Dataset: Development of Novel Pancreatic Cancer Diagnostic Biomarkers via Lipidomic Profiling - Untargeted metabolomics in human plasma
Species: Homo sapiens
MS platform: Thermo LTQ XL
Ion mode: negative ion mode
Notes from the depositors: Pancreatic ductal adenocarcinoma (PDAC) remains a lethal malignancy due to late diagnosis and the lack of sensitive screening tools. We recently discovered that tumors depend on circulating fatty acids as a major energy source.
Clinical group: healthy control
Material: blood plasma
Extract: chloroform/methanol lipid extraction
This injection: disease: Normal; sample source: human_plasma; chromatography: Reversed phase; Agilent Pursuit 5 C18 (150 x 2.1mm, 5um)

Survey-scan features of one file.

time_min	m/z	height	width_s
8.92	127.0	1.1e4	9
8.97	163.0	9.2e3	6
9.04	138.0	1.6e4	53
9.16	145.1	2.2e4	54
9.16	201.1	1.6e4	46
9.16	219.0	1.5e4	50
9.17	181.0	1.0e5	27
9.17	249.0	9.5e4	16
9.17	316.9	3.5e4	14
9.17	103.0	3.3e4	19
9.17	157.0	2.3e4	30
9.17	130.0	2.1e4	15
9.19	159.1	1.9e4	38
9.19	239.0	1.7e4	13
9.19	229.2	1.2e4	6
9.30	803.6	4.9e4	10
9.30	175.0	1.6e4	24
9.49	829.6	2.4e4	23
9.51	129.0	2.4e4	24
9.53	832.6	7.5e4	15
9.53	830.6	1.5e4	10
9.55	111.0	2.4e4	26
9.62	855.7	4.9e4	13
9.62	127.0	1.5e4	23
9.65	219.0	1.2e4	12
9.68	638.6	1.8e4	7
9.73	138.0	1.6e4	21
9.81	157.0	1.9e4	72
9.89	229.2	1.4e4	12
9.95	664.6	2.2e4	9
9.99	306.9	1.8e4	35
10.00	690.6	2.4e4	9
10.00	105.0	1.6e4	22
10.23	138.0	1.6e4	26
10.23	130.9	1.4e4	8
10.25	229.2	1.6e4	26
10.32	201.1	2.0e4	71
10.33	187.1	2.6e4	74
10.40	293.2	1.6e4	21
10.49	159.1	1.7e4	30
10.62	316.9	8.3e4	60
10.62	103.0	6.2e4	62
10.62	242.9	2.2e4	56
10.70	113.0	5.7e5	70
10.70	249.0	1.7e5	63
10.70	181.0	1.4e5	67
10.70	238.9	4.3e4	22
10.70	130.0	4.2e4	62
10.70	175.0	4.0e4	62
10.70	384.9	2.9e4	40
10.70	306.9	2.7e4	20
10.70	105.0	2.2e4	24
10.71	227.0	2.4e4	59
10.71	170.9	2.2e4	63
10.75	138.0	1.3e4	9
10.81	678.6	1.4e4	6
10.92	857.7	8.2e4	17
10.92	831.7	4.7e4	15
10.98	111.0	2.3e4	23
10.98	129.0	1.9e4	18
10.98	127.0	1.4e4	12
11.12	138.0	1.6e4	26
11.14	157.0	1.5e4	13
11.20	201.1	1.5e4	17
11.44	666.6	5.4e4	15
11.45	692.6	6.2e4	13
11.45	682.6	2.5e4	11
11.45	656.6	2.0e4	8
11.46	683.6	2.0e4	4
11.61	157.0	1.7e4	10
11.65	201.1	1.5e4	4
11.81	105.0	2.2e4	29
11.82	682.6	2.3e4	9
11.84	692.6	3.7e4	14
11.92	145.1	1.8e4	25
11.93	187.1	2.3e4	55
11.96	201.1	1.6e4	27
12.53	680.6	2.6e4	13
12.53	670.6	2.0e4	9
12.57	240.9	1.9e4	30
12.66	105.0	2.3e4	66
12.67	157.0	1.5e4	8
13.03	201.1	1.7e4	46
13.07	159.1	1.7e4	27
13.12	138.0	1.5e4	5
13.13	859.7	2.2e4	12
13.31	157.0	1.7e4	39
13.35	187.1	2.4e4	58
13.75	694.6	5.2e4	18
13.75	684.6	3.1e4	18
14.09	157.0	1.6e4	20
15.03	240.9	2.3e4	102
15.34	201.1	1.9e4	10
15.71	173.1	4.7e4	209
15.71	187.1	2.4e4	192
15.71	240.9	1.9e4	20
15.71	145.1	1.8e4	8
15.94	159.1	1.9e4	25
15.97	145.1	1.8e4	45
16.73	201.1	1.5e4	9
17.12	119.9	3.9e4	29
17.17	147.0	7.1e4	30
17.42	238.9	1.1e5	53
17.42	240.9	3.7e4	33
17.43	306.9	8.3e4	27
17.43	170.9	5.9e4	46
17.53	249.0	5.5e5	13
17.53	316.9	2.8e5	12
17.53	384.9	1.1e5	11
17.54	155.0	1.6e5	63
17.55	362.9	8.2e4	9
17.55	378.9	7.3e4	13
17.60	310.9	1.4e5	15
17.60	295.0	1.4e5	12
17.63	159.0	5.0e5	8
17.63	227.0	3.1e5	10
17.63	288.9	1.5e5	5
17.63	273.0	7.6e4	2
17.63	216.9	7.4e4	5
17.64	304.9	8.9e4	5
17.64	148.9	8.1e4	5
17.68	232.9	9.6e4	42
17.85	91.0	2.0e5	5
18.06	119.9	8.4e4	56
18.14	91.0	4.8e5	4
18.14	147.0	1.6e5	53
18.14	344.0	7.2e4	31
18.51	91.0	4.1e5	8
18.99	97.0	4.6e4	10
19.03	91.0	4.1e5	4
19.12	97.0	3.8e4	6
19.20	190.9	3.6e4	4
19.24	91.0	5.0e5	4
19.33	190.9	4.6e4	5
19.37	89.0	6.0e4	4
19.42	97.0	6.0e4	17
19.51	91.0	3.3e5	3
19.51	232.9	5.0e4	10
19.68	97.0	4.2e4	4
19.76	306.9	4.6e4	4
19.78	378.9	4.3e4	11
